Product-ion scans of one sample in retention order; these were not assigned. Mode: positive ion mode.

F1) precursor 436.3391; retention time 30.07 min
mz        rel. int.
97.0650   4
98.9837   25
100.1116  100
100.8595  4
112.0015  3
123.0810  4
149.0222  41
167.0312  7
208.0016  4
210.9499  5
395.0957  4
395.1461  4

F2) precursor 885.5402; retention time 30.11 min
mz        rel. int.
267.1868  3
285.2104  2
341.3182  11
583.4465  1
625.5637  100
626.4377  2
700.6404  5
798.6453  15
811.4803  4
825.7664  1
849.7352  2
853.6086  2
866.7913  1
867.6315  14
868.6632  3

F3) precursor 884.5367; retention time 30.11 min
mz        rel. int.
124.9369  10
124.9987  6
142.9476  7
184.0720  100
227.1998  25
245.9677  5
413.8342  5
465.2292  18
513.2305  32
594.5934  5
658.0974  5
661.8109  5
673.1202  4
695.5464  5
767.0856  5
797.4995  48
827.0522  5
842.8730  5

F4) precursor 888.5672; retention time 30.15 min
mz        rel. int.
269.2438  7
361.2110  72
385.2578  100
485.1899  19
486.2499  16
505.3092  7
509.2614  23
510.2044  27
671.6071  7
703.6299  19
801.6656  6
807.5878  19
825.5663  18
843.5762  12
856.6749  8
870.5483  25
871.6436  12
888.5712  81

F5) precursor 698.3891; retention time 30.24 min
mz        rel. int.
221.0633  22
295.1536  12
306.2569  21
369.2317  13
393.3245  25
513.4252  19
553.6795  15
557.5345  89
563.5448  13
585.5971  17
600.5388  51
617.5497  12
621.5316  12
635.6598  14
640.5665  15
653.4086  25
680.4577  100
681.3361  46

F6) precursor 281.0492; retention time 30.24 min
mz        rel. int.
95.0851   1
104.9919  1
109.1007  1
265.0179  12
266.9974  3
281.0496  100

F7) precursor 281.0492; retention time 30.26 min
mz        rel. int.
113.1145  4
123.0603  5
151.0584  5
153.0779  3
163.1236  7
165.1776  5
179.1077  4
197.1267  4
205.0900  6
207.0669  8
221.1464  7
223.1843  7
225.2226  4
235.2949  13
245.2973  21
253.1695  3
263.1665  100
264.1457  5

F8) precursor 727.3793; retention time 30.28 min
mz        rel. int.
411.3035  2
586.6246  5
593.6935  2
609.5135  2
629.5898  30
642.4917  4
651.5942  3
653.4006  5
654.4316  48
666.6010  2
669.3654  100
670.4504  5
671.6440  3
682.5570  3
684.5529  2
695.6039  2
709.5494  23
710.5995  4

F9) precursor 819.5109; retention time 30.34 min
mz        rel. int.
95.0851   3
120.9656  6
124.9994  3
133.1014  3
184.0721  100
185.0756  10
293.2261  4
311.2350  10
337.2716  39
338.2765  4
385.2723  16
457.2316  3
458.2325  3
483.2437  4
647.4995  6
665.5212  3
678.4810  3
819.5075  16

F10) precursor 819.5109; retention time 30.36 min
mz        rel. int.
184.0589  6
311.1565  7
337.2258  48
385.3118  42
457.3449  6
458.1965  8
481.2473  8
482.3012  7
483.2745  15
573.5701  5
634.5974  60
647.5721  19
678.6605  5
719.7406  6
721.6736  7
783.5902  12
800.6837  13
801.6366  100

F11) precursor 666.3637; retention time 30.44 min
mz        rel. int.
159.0795  1
213.1624  1
215.1418  3
223.0505  5
241.1937  1
243.1730  1
271.2042  7
279.1130  9
335.1751  10
433.1515  6
453.1200  8
509.1821  40
565.2449  12
621.3069  100

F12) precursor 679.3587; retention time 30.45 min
mz        rel. int.
184.0521  28
391.3187  16
488.7791  13
494.3698  27
501.4795  26
505.2588  11
547.9418  17
588.2217  24
606.4242  31
617.5846  12
619.6257  47
621.9787  39
637.4583  30
644.4338  16
649.5762  17
660.6210  100
661.5737  94
662.5103  16

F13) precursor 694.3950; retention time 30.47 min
mz        rel. int.
184.1266  15
509.5476  51
551.5105  46
553.6190  10
577.5413  10
579.6057  10
613.6489  23
621.5179  100
622.4636  17
631.5658  38
636.5790  12
637.6020  10
648.9589  17
649.5944  19
659.5759  16
675.7958  36
676.5883  72
677.5938  34

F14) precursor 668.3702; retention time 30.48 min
mz        rel. int.
271.2030  2
272.2090  3
279.1139  3
280.1175  4
281.1191  2
336.1798  5
337.1809  3
434.1539  2
435.1582  2
454.1245  4
455.1245  3
509.1861  4
510.1854  16
511.1885  28
566.2515  4
567.2495  10
622.3096  14
623.3130  100

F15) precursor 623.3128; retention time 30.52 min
mz        rel. int.
147.1161  10
148.1193  5
189.1628  3
223.0507  2
239.0457  2
244.9962  9
245.9997  2
295.1077  3
296.1115  3
321.0274  4
322.0311  2
377.0898  7
378.0927  7
379.0951  2
433.1517  28
434.1555  49
435.1579  20
623.3136  100

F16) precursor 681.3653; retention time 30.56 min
mz        rel. int.
262.3283  18
397.4652  16
496.5117  9
518.5362  10
519.5275  10
539.6025  8
581.4724  8
593.7493  10
599.6652  9
618.6791  10
620.6281  12
621.4847  47
622.4633  100
635.6417  13
639.4697  14
648.5836  9
662.5942  22
663.6250  35

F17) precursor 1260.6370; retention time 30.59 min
mz        rel. int.
324.1945  4
455.1381  5
950.8712  100
952.0020  5
962.3098  2
1034.4569 14
1117.7188 5
1159.9698 2
1173.4261 6
1201.6864 3
1202.8129 5
1242.6792 14
1243.3713 3

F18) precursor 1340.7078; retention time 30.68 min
mz        rel. int.
652.6403  8
702.4248  9
719.3860  100
720.4282  65
722.7115  12
854.6614  13
908.3242  8
959.6506  14
1025.6722 11
1030.7040 26
1033.9877 22
1084.4779 8
1195.3352 10
1197.8112 11
1255.4849 16
1273.6514 13
1319.0801 18
1322.3236 11

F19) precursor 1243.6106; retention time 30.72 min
mz        rel. int.
510.1996  7
525.2069  9
565.2242  10
621.3434  58
622.4092  100
623.3956  54
624.3016  7
861.6422  16
888.9945  12
890.5586  9
927.6268  17
1065.2584 6
1127.7402 21
1158.6680 7
1199.2561 9
1207.4365 6
1211.9266 12
1225.8749 21

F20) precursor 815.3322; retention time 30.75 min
mz        rel. int.
184.0376  25
195.0010  75
196.0022  15
337.2883  30
341.3750  5
621.5349  19
630.6288  31
631.6741  61
636.5952  7
639.6877  5
657.5663  9
674.7255  11
675.5985  34
755.6133  4
757.6472  6
780.5188  18
797.6650  28
798.6359  100

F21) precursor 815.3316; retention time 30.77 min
mz        rel. int.
116.9673  38
124.9992  2
134.9782  2
184.0720  66
185.0754  5
195.0347  100
341.3022  2
509.1483  1
510.1676  1
629.5430  1
630.5488  2

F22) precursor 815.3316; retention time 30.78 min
mz        rel. int.
184.0552  13
195.0513  100
461.4896  3
597.6373  2
598.6915  2
627.6785  2
628.8058  2
629.6606  33
630.6488  43
631.4183  2
634.6149  3
673.5529  13
674.5947  12
675.6125  3
717.7728  2
779.7158  2
796.6759  14
797.6306  17

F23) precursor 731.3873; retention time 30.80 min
mz        rel. int.
184.0087  100
293.8173  7
367.3496  10
368.3599  16
546.6116  6
553.4792  5
590.6647  27
621.4263  10
633.7592  7
643.5609  8
646.4584  7
668.5857  8
671.5216  10
675.3324  8
686.0490  6
701.8951  6
713.6234  39
714.7352  10

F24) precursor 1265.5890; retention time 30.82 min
mz        rel. int.
643.3792  58
644.3725  100
645.3522  61
645.9966  3

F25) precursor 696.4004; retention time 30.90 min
mz        rel. int.
305.2168  74
386.3263  14
392.3353  26
420.4836  17
511.4619  64
555.5798  31
598.6727  23
609.5166  22
611.4366  13
615.5732  11
621.4514  79
622.4319  14
623.2814  25
633.7556  11
636.3969  11
651.5477  16
678.4906  100
679.6003  25

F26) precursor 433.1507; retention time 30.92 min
mz        rel. int.
147.1113  1
158.9867  2
187.0418  1
215.0792  7
222.9808  6
226.9278  1
244.9291  11
279.0550  20
320.9859  28
322.9008  3
335.1510  3
377.0600  100
377.7039  5
415.3507  1
433.1564  17

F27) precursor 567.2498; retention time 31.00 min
mz        rel. int.
216.0765  2
241.1048  2
271.1659  3
272.1794  5
273.1765  4
279.1045  3
280.0813  4
281.0984  3
335.0909  5
336.1349  8
337.1363  11
454.1403  2
455.1464  6
509.2605  2
510.2590  26
511.1920  100
511.8341  4
549.4056  3

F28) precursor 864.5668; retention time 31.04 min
mz        rel. int.
337.2850  100
361.2831  79
385.2576  61
461.3347  9
462.2413  7
485.2156  5
486.3226  5
509.2206  12
510.2360  14
647.6969  7
679.6377  17
723.5627  4
783.6255  24
801.6492  28
805.6796  4
819.5546  21
846.5758  27
864.5674  33

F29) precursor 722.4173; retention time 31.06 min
mz        rel. int.
100.1115  100
101.1148  31
102.1178  2
184.0718  13
511.1937  1
622.3072  3
623.3120  5

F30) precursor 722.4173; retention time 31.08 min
mz        rel. int.
184.1354  9
359.2712  12
537.4913  7
559.5634  5
579.6385  6
581.4971  8
621.2358  9
622.3283  37
623.3778  100
624.3354  18
659.7191  5
662.5487  9
664.5011  6
677.6073  9
678.5966  5
703.8961  5
704.5844  37
705.5623  30

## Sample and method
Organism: Mus musculus
MS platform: LTQ Orbitrap Velos Pro
Method: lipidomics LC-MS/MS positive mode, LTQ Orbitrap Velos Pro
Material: lung
Time: 7 days
Dataset: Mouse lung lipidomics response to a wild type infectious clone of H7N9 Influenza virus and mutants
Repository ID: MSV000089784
